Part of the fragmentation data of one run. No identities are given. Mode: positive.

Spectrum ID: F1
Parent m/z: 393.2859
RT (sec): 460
- 57.0710 27
- 209.1283 20
- 218.1287 6
- 218.8680 4
- 219.1128 4
- 249.0782 4
- 275.1747 8
- 292.2017 22
- 293.1839 22
- 294.1891 5
- 302.1861 48
- 303.1891 9
- 376.2595 100
- 377.2625 27
//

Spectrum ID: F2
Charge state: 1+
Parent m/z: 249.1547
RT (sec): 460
- 68.9831 35
- 69.9837 5
- 86.9934 76
- 87.9941 9
- 91.0550 2
- 105.0038 100
- 105.0702 2
- 106.0044 12
- 119.0859 2
- 123.0140 16
- 124.0147 2
- 129.0401 2
- 147.0500 13
- 165.0606 4
//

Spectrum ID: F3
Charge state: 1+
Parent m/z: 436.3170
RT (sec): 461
- 57.0710 14
- 60.0818 3
- 209.1283 13
- 218.1285 3
- 275.1749 5
- 292.2017 13
- 293.1845 19
- 294.1891 4
- 302.1861 34
- 303.1892 7
- 358.2490 4
- 376.2596 100
- 377.2625 26
- 436.3171 5
//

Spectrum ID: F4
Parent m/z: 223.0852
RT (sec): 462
- 56.9658 10
- 57.0709 9
- 71.9528 12
- 78.9979 10
- 81.0707 6
- 84.9605 100
- 90.9484 6
- 91.9410 6
- 97.0082 51
- 102.9705 14
- 116.9848 8
- 145.0171 7
- 149.0233 9
- 163.0278 8
//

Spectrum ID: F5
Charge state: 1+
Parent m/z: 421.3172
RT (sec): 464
- 57.0710 9
- 209.1286 9
- 275.1744 3
- 292.2015 12
- 293.1845 15
- 294.1906 2
- 302.1861 28
- 303.1900 5
- 358.2490 3
- 376.2596 100
- 377.2625 26
- 394.2700 2
//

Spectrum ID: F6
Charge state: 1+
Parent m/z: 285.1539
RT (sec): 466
- 80.9459 15
- 93.9364 4
- 98.9562 6
- 115.9703 7
- 116.9665 100
- 117.9663 9
- 118.9802 5
- 134.9750 5
- 142.9818 13
- 156.0010 4
- 156.9974 61
- 157.9981 5
- 159.0131 9
- 197.0287 10
//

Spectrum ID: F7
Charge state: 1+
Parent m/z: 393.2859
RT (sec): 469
- 57.0710 31
- 209.1284 23
- 210.1131 3
- 218.1288 6
- 219.1132 3
- 275.1752 8
- 292.2015 22
- 293.1844 25
- 294.1895 3
- 302.1862 51
- 303.1896 10
- 358.2483 4
- 376.2595 100
- 377.2624 27
//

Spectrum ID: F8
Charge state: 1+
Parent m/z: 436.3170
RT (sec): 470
- 57.0709 15
- 60.0818 3
- 209.1283 13
- 275.1749 5
- 292.2016 14
- 293.1841 18
- 294.1895 4
- 302.1861 32
- 303.1895 5
- 358.2493 4
- 376.2595 100
- 377.2627 25
- 436.3171 4
//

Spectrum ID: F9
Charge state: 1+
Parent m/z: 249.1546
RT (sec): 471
- 68.9831 31
- 69.9837 4
- 86.9934 69
- 87.9941 9
- 91.0549 3
- 95.0862 2
- 105.0038 100
- 105.0704 3
- 106.0044 12
- 123.0140 18
- 124.0145 2
- 147.0502 14
- 148.0512 3
- 165.0607 4
//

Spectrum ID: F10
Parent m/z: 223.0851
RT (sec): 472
- 56.9658 9
- 58.9437 6
- 71.9528 11
- 78.9979 10
- 84.9605 100
- 90.9483 6
- 91.9409 5
- 97.0082 54
- 102.9706 13
- 116.9847 8
- 139.0544 5
- 145.0170 7
- 149.0233 7
- 163.0276 8
//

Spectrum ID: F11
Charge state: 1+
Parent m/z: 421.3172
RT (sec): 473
- 57.0709 10
- 71.0862 2
- 100.1125 3
- 149.0232 2
- 209.1282 9
- 275.1754 4
- 292.2013 10
- 293.1840 13
- 294.1895 2
- 302.1861 26
- 303.1891 5
- 358.2495 3
- 376.2594 100
- 377.2626 25
//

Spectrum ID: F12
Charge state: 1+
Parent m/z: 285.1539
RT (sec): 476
- 80.9458 16
- 93.9363 5
- 98.9562 7
- 115.9703 8
- 116.9665 100
- 117.9663 8
- 118.9801 6
- 142.9818 12
- 156.0011 5
- 156.9974 62
- 157.9981 5
- 159.0129 9
- 183.0130 4
- 197.0287 11
//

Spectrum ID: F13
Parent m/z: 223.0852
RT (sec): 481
- 56.9658 8
- 71.9528 11
- 73.0477 7
- 78.9978 12
- 84.9605 100
- 91.0586 10
- 91.9410 6
- 97.0082 51
- 102.9706 13
- 116.9847 8
- 145.0170 6
- 163.0276 6
- 169.0348 6
- 209.0116 12
//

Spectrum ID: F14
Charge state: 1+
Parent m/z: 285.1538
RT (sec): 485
- 80.9459 16
- 93.9363 5
- 98.9561 6
- 115.9704 7
- 116.9665 100
- 117.9662 7
- 118.9799 6
- 134.9752 5
- 142.9818 12
- 156.9975 62
- 157.9978 6
- 159.0130 9
- 197.0288 11
- 226.0427 4
//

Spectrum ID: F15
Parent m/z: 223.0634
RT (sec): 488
- 56.9658 9
- 58.9436 7
- 71.9528 9
- 73.0477 7
- 78.9978 15
- 84.9604 100
- 91.0589 6
- 91.9409 6
- 97.0082 47
- 102.9704 12
- 116.9848 8
- 163.0276 6
- 209.0116 16
- 214.9854 5
//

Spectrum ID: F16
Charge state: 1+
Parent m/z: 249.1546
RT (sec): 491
- 68.9831 29
- 69.9838 3
- 79.0550 4
- 81.0707 3
- 86.9934 66
- 87.9940 8
- 91.0549 3
- 105.0038 100
- 105.0703 2
- 106.0045 14
- 123.0141 19
- 124.0148 3
- 147.0502 16
- 165.0608 5
//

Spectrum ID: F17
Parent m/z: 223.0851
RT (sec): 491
- 56.9658 9
- 58.9437 8
- 71.9527 12
- 75.9462 5
- 78.9978 15
- 84.9604 100
- 90.9483 6
- 91.9409 7
- 97.0082 51
- 102.9704 11
- 116.9848 9
- 145.0168 6
- 163.0274 5
- 209.0114 8
//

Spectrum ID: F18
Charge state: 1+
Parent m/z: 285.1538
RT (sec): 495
- 80.9458 13
- 93.9362 4
- 98.9561 8
- 115.9703 6
- 116.9665 100
- 117.9663 8
- 118.9801 6
- 134.9749 4
- 142.9819 9
- 156.0013 5
- 156.9974 63
- 157.9982 6
- 159.0130 8
- 197.0287 10
//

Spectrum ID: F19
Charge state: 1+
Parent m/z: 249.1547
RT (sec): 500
- 68.9831 24
- 69.9837 3
- 79.0550 4
- 81.0707 2
- 86.9934 58
- 87.9941 7
- 105.0038 100
- 106.0044 14
- 123.0141 18
- 124.0149 3
- 129.0398 2
- 147.0502 15
- 148.0513 2
- 165.0608 5
//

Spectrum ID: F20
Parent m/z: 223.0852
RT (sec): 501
- 56.9659 9
- 58.9437 6
- 71.9528 11
- 78.9978 13
- 84.9605 100
- 90.9483 7
- 91.9409 7
- 92.9488 6
- 97.0082 62
- 102.9705 13
- 116.9848 8
- 145.0173 6
- 149.0233 5
- 163.0276 8
//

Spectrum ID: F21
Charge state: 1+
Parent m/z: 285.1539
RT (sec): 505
- 80.9459 15
- 93.9365 6
- 94.9443 4
- 98.9561 6
- 115.9704 6
- 116.9665 100
- 117.9663 8
- 118.9799 7
- 134.9750 5
- 142.9819 12
- 156.9974 65
- 157.9982 6
- 159.0131 9
- 197.0285 10
//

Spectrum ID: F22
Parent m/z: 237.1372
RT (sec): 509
- 55.9354 10
- 56.9658 31
- 71.9528 11
- 72.9380 14
- 78.9978 15
- 84.9604 100
- 90.9484 21
- 97.0082 89
- 102.9707 12
- 125.0027 15
- 135.0327 8
- 139.0545 9
- 145.0174 7
- 163.0277 9
//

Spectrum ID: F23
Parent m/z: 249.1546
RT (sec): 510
- 68.9831 37
- 69.9838 5
- 86.9934 78
- 87.9940 10
- 105.0037 100
- 106.0044 13
- 123.0140 15
- 124.0145 2
- 129.0395 2
- 147.0501 15
- 148.0519 2
- 165.0609 3
//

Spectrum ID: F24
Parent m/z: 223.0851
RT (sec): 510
- 56.9658 9
- 58.9437 7
- 71.9528 10
- 75.9462 6
- 78.9979 12
- 84.9605 100
- 90.9483 8
- 91.9410 7
- 97.0082 63
- 102.9706 13
- 116.9847 10
- 139.0546 7
- 145.0173 7
- 163.0278 8
//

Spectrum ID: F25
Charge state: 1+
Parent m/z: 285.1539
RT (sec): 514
- 80.9459 14
- 93.9363 7
- 98.9561 6
- 115.9704 7
- 116.9665 100
- 117.9663 7
- 118.9801 7
- 134.9751 6
- 142.9818 11
- 156.0011 4
- 156.9974 60
- 157.9975 4
- 159.0130 9
- 197.0286 10
//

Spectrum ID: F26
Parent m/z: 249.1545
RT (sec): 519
- 68.9831 22
- 69.9838 3
- 86.9934 55
- 87.9941 7
- 91.0549 3
- 105.0038 100
- 106.0044 13
- 123.0140 21
- 124.0149 3
- 147.0501 15
- 148.0512 2
- 165.0606 6
//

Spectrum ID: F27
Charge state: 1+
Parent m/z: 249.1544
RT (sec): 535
- 68.9831 30
- 69.9838 4
- 70.9587 2
- 86.9934 67
- 87.9939 8
- 105.0037 100
- 106.0044 13
- 106.0656 15
- 120.0809 3
- 123.0140 19
- 124.0149 3
- 147.0501 15
- 163.1355 3
- 165.0607 4
//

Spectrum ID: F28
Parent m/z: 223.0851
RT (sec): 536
- 56.9658 10
- 58.9436 8
- 71.9527 12
- 75.9462 7
- 78.9978 13
- 84.9604 100
- 90.9483 9
- 91.9408 9
- 97.0081 76
- 102.9704 16
- 116.9847 12
- 139.0544 9
- 145.0170 7
- 163.0275 9
//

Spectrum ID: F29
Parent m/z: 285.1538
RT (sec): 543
- 80.9458 15
- 93.9363 7
- 94.9441 5
- 98.9561 7
- 115.9702 6
- 116.9665 100
- 117.9663 8
- 118.9799 10
- 134.9749 6
- 142.9818 12
- 156.9973 63
- 157.9981 6
- 159.0130 11
- 197.0287 12
//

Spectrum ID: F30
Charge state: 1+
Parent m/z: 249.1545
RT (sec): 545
- 68.9831 26
- 69.9838 4
- 86.9934 63
- 87.9940 8
- 105.0038 100
- 106.0044 13
- 106.0656 5
- 123.0140 19
- 124.0148 3
- 129.0397 2
- 147.0500 15
- 148.0512 2
- 165.0606 5
//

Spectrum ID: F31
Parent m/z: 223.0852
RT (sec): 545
- 56.9658 9
- 58.9437 8
- 71.9528 11
- 75.9462 7
- 78.9978 13
- 84.9604 100
- 90.9484 9
- 91.9409 11
- 92.9487 7
- 97.0082 78
- 102.9705 17
- 116.9847 13
- 139.0545 8
- 163.0276 8
//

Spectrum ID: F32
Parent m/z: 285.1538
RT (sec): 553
- 80.9458 14
- 93.9363 10
- 94.9440 5
- 98.9561 6
- 115.9704 6
- 116.9665 100
- 117.9662 7
- 118.9801 11
- 134.9749 7
- 142.9818 11
- 156.9974 64
- 157.9983 5
- 159.0130 12
- 197.0284 11
//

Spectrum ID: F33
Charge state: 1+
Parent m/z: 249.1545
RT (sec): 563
- 68.9831 26
- 69.9838 3
- 86.9934 62
- 87.9940 8
- 91.0549 3
- 105.0038 100
- 106.0044 14
- 123.0140 19
- 124.0148 3
- 129.0397 2
- 147.0501 16
- 165.0605 5
//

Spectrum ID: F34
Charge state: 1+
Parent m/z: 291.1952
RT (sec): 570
- 57.0709 21
- 93.0704 4
- 105.0704 4
- 128.9838 5
- 147.0439 9
- 191.1066 4
- 203.1065 13
- 217.1229 8
- 217.1580 4
- 219.1375 7
- 233.1534 89
- 234.1567 15
- 249.1847 100
- 250.1881 19
//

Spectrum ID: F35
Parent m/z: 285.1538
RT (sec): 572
- 80.9458 12
- 93.9363 10
- 94.9441 7
- 98.9560 5
- 115.9702 7
- 116.9665 100
- 117.9661 7
- 118.9801 10
- 134.9750 7
- 142.9818 10
- 156.9974 62
- 157.9979 6
- 159.0130 10
- 197.0287 10
//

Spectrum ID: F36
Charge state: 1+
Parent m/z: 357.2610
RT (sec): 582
- 55.0188 10
- 55.0552 10
- 57.0709 11
- 67.0550 12
- 69.0709 9
- 81.0707 17
- 83.0861 6
- 91.0548 7
- 93.0707 7
- 95.0863 14
- 105.0705 8
- 119.0856 8
- 357.2602 100
//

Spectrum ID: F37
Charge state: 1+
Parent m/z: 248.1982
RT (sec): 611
- 55.0553 2
- 57.0710 3
- 67.0552 5
- 68.9831 43
- 79.0552 4
- 81.0706 3
- 86.9934 83
- 91.0550 4
- 93.0706 2
- 105.0037 100
- 123.0140 15
- 129.0396 3
- 147.0501 13
- 165.0604 3
//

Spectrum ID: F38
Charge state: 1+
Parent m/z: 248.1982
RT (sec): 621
- 67.0552 4
- 68.9831 54
- 79.0550 3
- 81.0706 3
- 86.9934 100
- 91.0546 5
- 95.0861 2
- 105.0037 89
- 123.0140 10
- 129.0399 3
- 147.0499 10
//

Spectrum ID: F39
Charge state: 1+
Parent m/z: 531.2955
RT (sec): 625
- 87.0448 88
- 88.0482 4
- 121.0650 100
- 122.0682 6
- 163.0751 9
- 177.1273 98
- 178.1306 12
- 207.1014 46
- 208.1050 5
- 219.1376 5
- 263.1645 3
//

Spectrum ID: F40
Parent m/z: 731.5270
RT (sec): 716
- 71.0865 2
- 89.0603 5
- 133.0860 3
- 282.2792 7
- 308.7406 6
- 309.2386 50
- 309.7402 23
- 310.2405 4
- 338.1968 3
- 339.2065 12
- 340.2123 2
- 354.2085 3
- 451.3217 2
- 731.5297 100
//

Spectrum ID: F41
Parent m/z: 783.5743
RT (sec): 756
- 393.2973 100
- 394.3010 21
- 413.2660 48
- 414.2697 11
//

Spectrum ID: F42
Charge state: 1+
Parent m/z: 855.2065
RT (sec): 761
- 95.0162 2
- 95.0228 5
- 95.1340 3
- 356.0718 1
- 357.0708 1
- 393.2971 15
- 394.3029 1
- 406.2544 2
- 465.3705 2
- 485.3601 14
- 486.3658 2
- 517.3826 1
- 723.8149 1
- 855.2064 100
//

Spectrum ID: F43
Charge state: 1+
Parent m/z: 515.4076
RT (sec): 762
- 193.1198 100
- 194.1231 11
- 237.1092 3
//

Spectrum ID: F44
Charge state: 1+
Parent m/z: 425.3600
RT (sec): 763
- 69.0708 6
- 81.0706 14
- 83.0865 6
- 95.0860 15
- 107.0856 9
- 109.1014 20
- 121.1017 10
- 123.1172 11
- 133.1012 12
- 135.1172 10
- 149.1317 9
- 175.1494 6
- 267.1752 6
- 425.3595 100
//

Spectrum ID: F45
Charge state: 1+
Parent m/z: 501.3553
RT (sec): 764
- 81.0704 4
- 83.0862 4
- 95.0862 4
- 100.1121 3
- 119.0854 3
- 171.0052 14
- 189.0152 8
- 222.0737 18
- 315.1564 40
- 316.1606 9
- 441.2972 100
- 442.2123 6
- 442.2999 31
- 501.3545 89
//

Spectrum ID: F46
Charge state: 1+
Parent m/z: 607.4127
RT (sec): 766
- 80.0239 3
- 149.0936 3
- 195.0997 3
- 317.2089 5
- 335.1977 4
- 409.2714 9
- 410.2764 2
- 501.3350 11
- 502.3342 4
- 515.3501 20
- 516.3526 5
- 589.4024 4
- 590.4014 2
- 607.4104 100
//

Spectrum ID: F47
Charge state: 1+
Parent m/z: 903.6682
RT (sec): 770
- 321.2398 2
- 441.2974 100
- 442.3007 23
- 485.3597 28
- 486.3634 7
//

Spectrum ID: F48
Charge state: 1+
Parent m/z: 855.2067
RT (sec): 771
- 95.0230 5
- 95.1281 2
- 95.1341 4
- 357.0671 1
- 393.2960 6
- 406.2551 2
- 441.2973 12
- 442.3015 5
- 455.3131 1
- 485.3592 9
- 486.3670 3
- 723.8613 1
- 804.2927 1
- 855.2070 100
//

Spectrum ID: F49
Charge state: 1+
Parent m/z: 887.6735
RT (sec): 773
- 441.2975 100
- 442.3008 22
- 469.3663 22
- 470.3695 6
//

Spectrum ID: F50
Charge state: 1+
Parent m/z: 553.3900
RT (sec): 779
- 60.0456 3
- 66.0361 2
- 81.0704 5
- 95.0864 4
- 109.1011 5
- 124.1234 3
- 137.0955 3
- 148.0120 4
- 297.1840 5
- 313.1803 100
- 314.1837 18
- 485.3576 4
- 497.2787 9
//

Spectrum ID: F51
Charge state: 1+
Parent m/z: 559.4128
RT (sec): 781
- 205.1188 4
- 281.1359 100
- 281.1875 7
- 282.1391 14
- 331.1882 5
- 467.3513 2
- 559.4080 31
//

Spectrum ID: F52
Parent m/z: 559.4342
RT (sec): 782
- 281.1358 100
- 281.1871 7
- 282.1391 12
- 331.1882 4
//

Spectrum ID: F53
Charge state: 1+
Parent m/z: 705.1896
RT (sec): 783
- 136.1817 1
- 184.0732 1
- 298.1805 1
- 357.0687 1
- 477.3329 1
- 515.7953 1
- 603.0522 1
- 705.1894 100
//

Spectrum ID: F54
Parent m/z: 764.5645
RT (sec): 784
- 84.9515 5
- 85.0116 1
- 85.0171 6
- 85.0582 1
- 85.0629 2
- 300.0592 1
- 355.0717 2
- 356.0685 1
- 357.0691 3
- 358.0686 2
- 590.5431 1
- 591.5366 1
- 592.5418 1
- 764.5639 100
//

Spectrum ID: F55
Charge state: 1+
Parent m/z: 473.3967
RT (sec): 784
- 55.0554 2
- 57.0710 3
- 69.0708 5
- 81.0705 3
- 88.1182 3
- 90.9657 2
- 97.1023 3
- 106.0500 4
- 109.1015 3
- 179.1896 2
- 195.0622 5
- 195.0991 100
- 196.1027 8
- 416.0832 3
//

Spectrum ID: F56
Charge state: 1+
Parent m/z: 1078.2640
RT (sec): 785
- 119.9087 1
- 119.9185 4
- 357.0703 1
- 542.4941 1
- 1063.2463 1
- 1078.2634 100
//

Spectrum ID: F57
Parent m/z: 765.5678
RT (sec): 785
- 84.9513 5
- 85.0118 3
- 85.0172 6
- 85.0628 4
- 90.9639 1
- 101.9965 2
- 337.0781 2
- 432.9406 1
- 452.7804 2
- 487.9357 2
- 756.4611 2
- 765.5675 100
//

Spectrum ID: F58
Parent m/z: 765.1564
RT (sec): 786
- 82.8717 1
- 84.9458 2
- 84.9515 6
- 85.0173 5
- 85.0630 4
- 210.9785 1
- 357.0701 2
- 360.2696 1
- 424.5040 1
- 723.8070 2
- 765.1558 100
//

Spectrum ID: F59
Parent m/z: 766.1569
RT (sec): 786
- 85.0167 4
- 85.0625 4
- 90.9656 2
- 107.1146 2
- 303.9132 2
- 723.8087 2
- 766.1562 100
//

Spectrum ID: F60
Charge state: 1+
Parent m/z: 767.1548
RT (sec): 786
- 723.7646 3
- 767.1552 100
//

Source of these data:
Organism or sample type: Desmonostoc muscorum
Acquired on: Q Exactive Focus
Preparation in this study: SPE fractionation with n-hexane, ethyl acetate and methanol; analysed on a Q Exactive Focus.
Method: Q Exactive Focus
Material: cyanobacterial biomass extract
Strain: LEGE 12446
Study: Desmonostoc muscorum LEGE 12446
Accession: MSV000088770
